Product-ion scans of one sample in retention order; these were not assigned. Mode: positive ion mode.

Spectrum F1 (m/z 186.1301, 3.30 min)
98.980:8
127.090:14
128.948:7
136.003:9
140.989:8
145.099:25
146.099:8
151.965:7
155.975:8
156.882:7
163.113:100
163.938:13
165.117:11
181.124:23

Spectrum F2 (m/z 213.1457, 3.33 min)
149.936:8
150.063:17
151.060:7
157.055:6
161.082:6
173.009:6
182.005:6
195.126:11
199.043:7
200.106:9
201.036:5
205.913:5
207.949:8
213.146:100

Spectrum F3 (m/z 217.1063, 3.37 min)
105.030:5
141.066:7
151.931:5
169.953:5
204.046:7
213.971:6
215.023:17
217.103:100

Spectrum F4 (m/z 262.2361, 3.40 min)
174.107:24
187.024:22
203.017:18
210.049:22
210.999:18
229.971:33
235.063:16
243.119:23
262.236:100

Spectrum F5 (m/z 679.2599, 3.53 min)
191.051:6
275.896:7
285.054:7
335.954:7
337.105:30
349.033:6
365.138:100
366.137:24
371.100:7
419.238:7
469.902:7
530.121:8
600.913:6
622.028:9

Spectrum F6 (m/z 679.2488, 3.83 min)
337.105:46
339.130:7
365.140:100
366.135:17
368.765:8
388.287:9
409.224:8
443.093:7
462.171:10
532.347:9
567.152:8
595.120:12
618.036:13
631.445:8

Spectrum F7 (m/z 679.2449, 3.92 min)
192.957:7
243.089:8
290.032:7
309.002:8
324.069:7
337.107:38
338.113:13
353.988:7
365.139:100
366.143:30
367.142:8
519.316:7
533.031:9
550.959:6

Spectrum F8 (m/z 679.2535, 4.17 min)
151.022:11
246.035:15
337.103:44
337.147:10
338.119:9
363.164:7
365.136:100
366.133:35
367.152:7
370.060:7
586.455:7
619.146:10
623.369:8
631.110:11

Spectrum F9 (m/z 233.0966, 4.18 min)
131.976:42
160.159:37
183.984:100

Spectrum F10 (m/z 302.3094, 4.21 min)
105.035:72
215.021:100
220.895:72
221.982:96
222.935:100
226.936:80
233.036:92
233.087:68
250.931:72
271.002:80
273.958:100
276.861:96
284.033:72

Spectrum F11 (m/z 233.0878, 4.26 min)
105.029:51
150.014:77
167.948:65
179.000:53
188.073:40
189.129:100

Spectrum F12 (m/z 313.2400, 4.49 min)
105.029:16
149.058:100
151.152:7
185.114:7
230.890:7
243.099:9
264.997:6
266.918:11
289.052:7
311.184:5
311.255:7

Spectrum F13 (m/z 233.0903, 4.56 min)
105.030:58
151.971:65
181.969:44
183.907:51
188.090:63
191.033:65
197.009:47
209.074:100
210.956:58
211.939:49
215.021:54
218.066:63
229.946:42

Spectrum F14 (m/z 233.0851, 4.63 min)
105.021:64
161.018:97
163.078:61
166.046:88
167.054:79
169.045:70
173.103:64
193.953:49
206.979:58
208.936:85
210.012:49
226.950:100

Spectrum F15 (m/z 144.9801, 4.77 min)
121.939:3
121.964:100
122.022:3
123.959:4
131.959:16
132.961:3
144.980:16

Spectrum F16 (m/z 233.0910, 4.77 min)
168.936:60
189.043:57
192.077:70
219.133:100
229.111:100

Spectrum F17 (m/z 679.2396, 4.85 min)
266.012:4
274.966:6
287.195:5
308.020:4
337.108:31
338.079:4
365.137:100
366.141:13
401.181:5
409.119:3
570.069:4
602.837:4
665.649:4
677.395:6

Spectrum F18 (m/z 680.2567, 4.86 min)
245.186:5
337.107:67
338.104:15
351.003:5
353.285:6
365.136:100
366.147:14
388.922:4
469.423:4
483.305:4
485.032:5
583.388:4
616.218:5
677.657:4

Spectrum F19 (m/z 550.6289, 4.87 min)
216.191:6
233.087:7
298.334:8
310.757:6
319.306:6
337.102:12
338.111:10
387.936:8
407.339:6
478.948:11
531.093:7
547.251:6
548.483:7
550.627:100

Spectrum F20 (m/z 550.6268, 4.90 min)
80.945:7
247.076:9
337.107:23
338.104:10
342.974:6
354.023:6
389.045:8
394.089:6
431.039:9
431.104:6
442.194:8
508.518:6
509.276:6
550.625:100

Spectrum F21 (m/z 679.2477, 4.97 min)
243.097:4
272.121:4
337.106:53
337.206:4
338.107:18
343.176:4
365.135:100
366.134:9
366.821:9
394.306:4
401.225:4
593.023:4
599.507:5
676.591:4

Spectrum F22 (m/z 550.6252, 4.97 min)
128.954:4
197.081:6
236.105:7
333.294:5
337.105:29
387.742:6
395.882:5
404.885:5
426.223:5
488.887:5
501.363:5
507.003:5
548.050:5
550.626:100

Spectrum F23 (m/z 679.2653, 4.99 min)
224.884:4
275.194:4
300.028:3
309.289:4
325.246:3
331.070:4
337.068:5
337.106:55
338.110:16
354.830:3
365.135:100
366.139:25
535.104:4
670.100:4

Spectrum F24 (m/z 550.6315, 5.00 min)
94.065:7
233.077:10
257.064:8
298.354:6
337.101:23
338.121:9
368.173:7
370.050:10
390.959:8
411.995:8
446.867:7
514.345:7
549.116:7
550.632:100

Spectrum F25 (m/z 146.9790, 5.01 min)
122.956:5
123.962:100
133.959:32
146.978:61

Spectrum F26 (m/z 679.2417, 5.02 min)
191.065:3
201.015:5
305.166:4
337.105:31
338.113:4
365.140:100
366.141:20
367.134:4
396.014:4
413.955:4
444.334:4
561.124:4
647.601:4
677.481:4

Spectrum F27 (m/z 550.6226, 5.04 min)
193.131:6
222.813:4
234.082:5
282.110:4
298.363:5
305.152:6
327.068:4
337.104:13
337.171:5
405.293:4
459.208:4
508.068:4
548.044:5
550.629:100

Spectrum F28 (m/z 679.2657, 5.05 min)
213.119:6
242.031:5
267.081:5
336.880:6
337.104:55
338.112:6
365.136:100
366.142:30
373.235:6
487.249:8
553.125:6
637.379:7
677.108:6
677.475:13

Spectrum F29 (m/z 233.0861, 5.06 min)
123.075:62
194.999:49
211.135:68
215.018:76
231.133:100

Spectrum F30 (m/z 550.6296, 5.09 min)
125.089:6
126.050:6
127.142:5
236.138:6
281.124:4
298.367:6
331.298:7
337.104:15
338.109:4
346.334:4
385.198:4
547.348:4
548.050:7
550.630:100

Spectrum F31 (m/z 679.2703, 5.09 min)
277.116:4
337.105:57
337.892:3
338.109:12
353.302:4
363.147:4
365.139:100
365.179:7
366.146:22
367.152:4
367.218:4
415.752:5
677.274:4
677.459:4

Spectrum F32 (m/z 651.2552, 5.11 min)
335.155:2
337.105:100
338.111:24
339.111:4
453.951:2
578.017:2
648.106:9
648.437:11
648.786:3

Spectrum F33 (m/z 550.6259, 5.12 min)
236.980:3
251.912:4
253.023:4
288.926:4
299.344:4
322.245:3
337.106:9
338.107:7
376.162:3
463.270:3
515.296:7
547.409:3
548.581:3
550.632:100

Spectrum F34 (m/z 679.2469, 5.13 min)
175.128:4
222.919:6
242.109:5
337.104:53
338.114:16
365.138:100
366.139:26
368.422:5
513.946:4
556.382:4
562.449:4
617.716:5
645.306:5
676.373:5

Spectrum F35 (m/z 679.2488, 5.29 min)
242.848:4
270.151:4
284.096:4
337.105:44
338.111:13
350.189:5
351.101:5
365.139:100
366.134:22
372.966:4
590.057:5
591.244:4
599.539:4
676.371:4

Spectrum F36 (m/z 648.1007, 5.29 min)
129.014:2
166.127:3
193.766:3
236.941:3
254.958:7
267.169:3
337.106:100
338.108:12
392.321:4
472.273:3
537.328:3
606.323:2
645.001:3
648.105:16

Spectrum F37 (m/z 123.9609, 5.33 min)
123.088:3
123.964:18
124.084:100

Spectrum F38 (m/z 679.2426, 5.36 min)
133.088:5
137.105:6
222.871:4
303.108:4
312.809:5
318.997:4
337.108:43
338.119:21
365.138:100
366.139:32
367.147:6
519.382:5
532.943:4
640.969:4

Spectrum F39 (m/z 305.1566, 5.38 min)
121.098:7
149.014:6
151.929:6
215.144:7
257.892:5
281.901:5
305.158:100

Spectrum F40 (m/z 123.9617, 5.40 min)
115.961:24
123.963:100

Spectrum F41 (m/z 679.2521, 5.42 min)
148.983:3
253.136:4
255.233:3
337.104:35
338.107:10
340.969:3
362.922:3
365.136:100
366.141:22
366.980:4
367.140:3
629.906:4
673.104:4
677.477:5

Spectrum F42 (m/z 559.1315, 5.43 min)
223.054:2
225.060:1
297.081:2
299.059:4
355.062:3
356.070:4
357.068:2
358.061:2
372.107:3
373.098:5
375.096:1
453.156:2
557.287:2
559.131:100

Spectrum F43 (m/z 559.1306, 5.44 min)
206.051:3
223.062:3
224.065:3
225.060:4
229.103:2
299.056:3
328.137:3
337.111:3
357.042:3
358.068:4
373.103:3
374.125:3
479.103:3
559.131:100

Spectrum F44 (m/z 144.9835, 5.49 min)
84.957:2
103.951:6
121.963:100
123.967:3
131.963:15

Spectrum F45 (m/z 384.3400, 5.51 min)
125.094:23
183.132:23
205.015:21
257.097:36
304.317:22
321.241:23
322.313:27
325.337:17
332.294:15
338.338:100
358.213:16
382.332:18

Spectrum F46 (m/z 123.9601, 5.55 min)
83.056:20
98.939:28
115.963:26
123.960:100

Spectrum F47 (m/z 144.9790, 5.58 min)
121.963:100
123.963:4
131.959:17
144.981:22

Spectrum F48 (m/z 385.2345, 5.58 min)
80.942:18
118.970:30
141.089:17
156.146:21
165.025:25
171.191:22
202.864:22
211.125:22
237.113:20
293.145:23
338.347:22
353.094:21
383.180:17
385.236:100

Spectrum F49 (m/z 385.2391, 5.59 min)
151.025:5
219.098:7
287.127:18
314.138:14
337.164:7
338.353:11
339.342:18
381.369:6
383.156:8
383.185:6
383.264:19
383.315:18
383.363:8
385.240:100

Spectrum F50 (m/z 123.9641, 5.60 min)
83.053:15
123.962:100

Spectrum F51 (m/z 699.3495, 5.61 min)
103.039:5
117.082:5
233.183:6
267.153:7
323.145:5
337.106:100
338.105:16
352.406:6
357.235:5
385.241:6
393.037:5
467.000:7
672.804:6
697.067:5

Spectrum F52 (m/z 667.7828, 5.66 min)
125.133:7
217.103:7
289.170:9
311.293:34
337.100:18
351.173:10
358.987:7
391.305:9
392.309:9
429.076:15
643.595:9
664.456:9
665.399:9
667.789:100

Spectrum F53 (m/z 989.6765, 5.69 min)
101.059:10
223.039:10
275.011:11
337.116:7
345.157:7
365.198:7
505.332:12
549.236:7
621.417:8
795.541:14
801.340:10
985.660:8
986.701:8
989.689:100

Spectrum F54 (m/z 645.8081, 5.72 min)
99.075:11
108.084:35
117.088:42
135.103:11
137.104:16
166.134:18
175.134:53
233.178:35
337.105:100
391.305:10
600.434:9
643.365:17
643.532:12
643.591:24

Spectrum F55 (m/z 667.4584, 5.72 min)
117.086:27
230.210:20
233.181:28
284.272:21
311.293:43
312.294:39
455.011:22
482.315:31
546.350:27
558.010:20
608.368:21
644.595:35
665.494:22
667.455:100

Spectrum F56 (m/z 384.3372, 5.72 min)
123.036:70
135.113:70
170.094:73
270.216:64
321.339:52
325.125:97
339.344:58
348.280:100
351.845:61
356.232:52
359.330:67
361.820:76
364.328:55

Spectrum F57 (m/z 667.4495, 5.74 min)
197.117:12
261.130:15
291.216:12
299.173:13
309.274:18
311.290:43
337.104:36
338.129:11
359.030:12
440.218:13
466.290:11
515.602:11
644.577:14
667.454:100

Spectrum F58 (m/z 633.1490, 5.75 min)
225.068:3
285.017:4
297.085:3
355.069:6
356.069:5
357.075:4
358.073:4
365.138:3
371.099:11
372.102:8
373.099:12
375.094:3
421.226:3
633.150:100

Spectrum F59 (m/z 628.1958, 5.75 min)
223.064:57
225.042:21
281.054:16
285.010:39
297.081:38
355.069:100
356.066:24
357.069:22
359.026:21
371.105:98
372.104:40
373.090:24
429.092:20
625.033:25

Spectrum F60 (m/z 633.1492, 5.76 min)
102.095:4
117.088:4
223.062:10
225.063:4
299.074:6
337.102:6
357.069:4
371.101:6
372.824:3
373.096:7
374.103:4
631.313:3
631.467:4
633.148:100

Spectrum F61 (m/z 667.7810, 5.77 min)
108.083:8
117.088:18
186.122:10
191.074:6
251.822:6
311.296:12
365.135:10
380.237:8
409.264:8
416.244:6
503.318:6
643.578:8
665.579:7
667.787:100

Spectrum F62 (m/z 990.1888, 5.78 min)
117.087:6
244.856:5
271.159:4
337.106:5
375.945:4
393.261:6
396.338:4
525.484:4
605.334:4
722.147:4
862.086:4
987.194:4
987.724:14
990.184:100

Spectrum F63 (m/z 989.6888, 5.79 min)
117.090:9
263.863:6
323.155:6
365.138:9
366.139:6
447.301:7
474.090:7
481.308:6
580.108:7
595.249:6
930.957:7
987.199:13
987.718:7
989.675:100

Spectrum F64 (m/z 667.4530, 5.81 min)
117.084:12
177.113:6
234.113:7
267.179:7
311.290:29
312.288:9
366.249:7
391.309:7
403.292:7
545.367:7
644.597:9
645.575:7
665.466:7
667.454:100

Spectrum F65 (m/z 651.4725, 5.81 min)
108.084:10
117.089:7
137.105:4
157.102:3
166.124:6
175.132:7
215.150:3
233.174:6
244.170:4
337.104:100
338.108:19
389.250:3
447.298:4
621.427:3

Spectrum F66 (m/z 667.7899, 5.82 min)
157.102:6
175.132:13
233.176:8
306.182:7
311.296:22
312.305:8
359.028:6
430.099:8
496.262:7
552.320:8
621.428:7
643.583:8
664.428:7
667.789:100

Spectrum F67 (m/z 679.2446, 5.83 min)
166.126:3
236.168:2
280.262:2
293.211:3
335.209:2
337.106:59
338.110:12
365.137:100
365.189:5
366.098:4
366.140:28
367.148:7
377.318:2
638.506:3

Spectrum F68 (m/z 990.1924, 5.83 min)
149.129:3
157.121:2
186.120:3
391.842:3
464.270:3
520.142:2
529.273:4
826.454:2
974.831:2
986.219:4
987.641:2
987.708:9
988.670:5
990.187:100

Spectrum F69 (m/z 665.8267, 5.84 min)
93.064:56
117.089:100
171.015:58
305.868:60
311.289:65
325.200:60
337.112:71
429.087:65
552.346:69
608.406:61
623.083:71
643.580:61
644.605:63
663.415:55

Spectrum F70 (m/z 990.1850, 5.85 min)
180.041:5
206.138:3
211.239:4
233.173:3
448.994:3
678.462:3
679.470:3
911.631:3
987.199:4
987.694:16
988.218:9
988.544:7
988.682:7
990.187:100

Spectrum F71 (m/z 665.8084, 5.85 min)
99.078:49
118.090:33
175.131:35
311.296:100
325.214:61
342.226:45
365.139:46
366.135:35
430.084:35
482.230:36
495.264:39
643.575:38
663.429:42
663.493:35

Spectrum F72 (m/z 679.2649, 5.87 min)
117.077:3
157.103:3
290.863:3
322.694:3
337.104:53
338.108:16
351.176:3
361.162:2
365.138:100
366.138:21
380.241:5
383.158:2
517.814:4
677.552:3

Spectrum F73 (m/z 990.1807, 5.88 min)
157.125:3
337.108:6
563.365:3
677.448:3
679.464:4
695.050:3
795.517:4
827.684:3
952.203:3
985.621:3
987.225:7
987.704:8
988.209:4
990.185:100

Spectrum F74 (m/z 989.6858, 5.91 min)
117.086:4
157.102:5
175.130:4
177.056:5
203.071:3
355.905:3
411.228:4
486.815:4
507.974:4
719.502:4
893.897:4
987.188:8
987.710:5
989.687:100

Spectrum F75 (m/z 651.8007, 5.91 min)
108.084:10
115.073:5
117.088:12
137.105:13
157.103:4
166.127:5
175.133:10
185.115:3
195.150:3
215.145:6
233.174:5
337.105:100
338.109:20
447.293:5

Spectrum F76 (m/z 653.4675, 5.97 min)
87.037:5
99.076:6
108.083:10
117.088:10
137.104:6
157.123:5
175.130:8
206.139:4
215.152:4
233.181:6
337.105:100
338.112:19
339.111:7
447.296:3

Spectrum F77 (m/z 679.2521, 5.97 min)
125.049:3
200.198:2
215.145:3
217.062:3
337.103:45
338.113:3
365.136:100
366.143:31
367.153:3
394.333:2
425.380:3
654.962:3
677.039:3
677.130:3

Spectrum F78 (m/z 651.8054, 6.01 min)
99.077:6
108.082:7
117.089:8
137.106:14
166.125:13
175.132:9
195.801:4
233.175:13
235.164:5
243.163:4
273.195:5
291.220:5
337.105:100
338.110:24

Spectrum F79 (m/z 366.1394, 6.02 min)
117.088:4
133.083:5
149.091:4
152.143:3
199.130:3
243.097:12
244.102:5
244.127:5
276.045:5
276.913:4
327.080:4
349.166:4
364.216:3
366.140:100

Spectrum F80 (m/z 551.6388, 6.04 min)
83.084:2
128.138:2
173.077:2
175.131:2
194.018:2
268.990:2
298.349:4
299.366:2
313.277:3
337.106:5
349.162:2
512.021:2
549.644:3
551.634:100

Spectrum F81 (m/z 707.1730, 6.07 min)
224.062:7
337.110:5
356.070:7
357.065:9
361.025:8
365.137:49
366.132:19
371.105:7
373.100:12
429.090:6
430.086:5
431.093:5
704.212:5
707.170:100

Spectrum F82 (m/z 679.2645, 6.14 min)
83.087:3
337.107:60
338.106:12
339.097:3
365.136:100
365.280:3
365.678:3
366.141:25
367.146:4
409.273:3
438.280:3
503.325:4
666.643:3
677.483:3

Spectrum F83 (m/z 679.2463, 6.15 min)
175.133:5
177.117:4
233.172:6
264.179:3
302.214:5
337.106:38
338.106:11
339.113:3
365.138:100
366.138:13
367.141:7
676.787:4
677.127:6
677.460:6

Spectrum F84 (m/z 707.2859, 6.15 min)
141.071:6
159.136:5
185.116:7
261.133:6
337.104:10
365.134:100
366.145:25
373.169:6
447.316:6
458.305:5
472.273:7
481.339:7
545.394:5
647.591:6

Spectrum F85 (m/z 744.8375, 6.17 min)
108.084:12
109.081:9
169.033:9
175.134:14
221.069:11
275.225:9
306.213:12
313.078:10
325.234:11
337.204:11
365.091:10
641.441:11
679.447:10
744.839:100

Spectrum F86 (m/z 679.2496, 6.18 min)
280.264:3
337.101:33
338.109:8
358.934:3
365.139:100
366.142:27
367.127:4
369.226:3
379.233:6
467.304:5
525.361:3
574.390:4
677.395:3
677.449:3

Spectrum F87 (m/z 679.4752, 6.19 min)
99.078:3
157.122:5
159.138:3
233.170:3
331.215:3
337.106:42
338.107:8
365.069:3
365.136:100
366.139:21
496.328:3
677.121:3
677.444:6
677.487:3

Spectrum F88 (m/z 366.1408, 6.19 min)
117.087:5
135.112:4
135.964:5
163.067:4
164.118:5
177.092:6
181.088:4
219.212:5
244.105:4
251.092:4
272.048:5
305.203:4
364.292:5
366.140:100

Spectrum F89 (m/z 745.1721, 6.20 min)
101.092:11
175.131:11
209.878:8
219.151:9
247.830:11
322.211:10
342.214:8
351.163:10
380.249:13
455.090:8
575.415:11
679.010:10
743.504:11
745.177:100

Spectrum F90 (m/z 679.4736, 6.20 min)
117.083:4
267.181:3
331.240:2
337.106:29
338.111:9
350.731:3
365.137:100
365.183:3
366.142:18
367.140:8
409.273:3
438.299:4
496.335:4
662.674:4

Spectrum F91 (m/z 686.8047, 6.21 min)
109.101:12
155.026:16
195.147:24
243.099:11
251.198:14
293.060:13
331.251:11
337.107:27
341.151:13
496.837:12
666.637:15
675.691:11
684.662:23
686.803:100

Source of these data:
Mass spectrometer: maXis
This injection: run type: blank
Title: DrugMetabolism
Tags: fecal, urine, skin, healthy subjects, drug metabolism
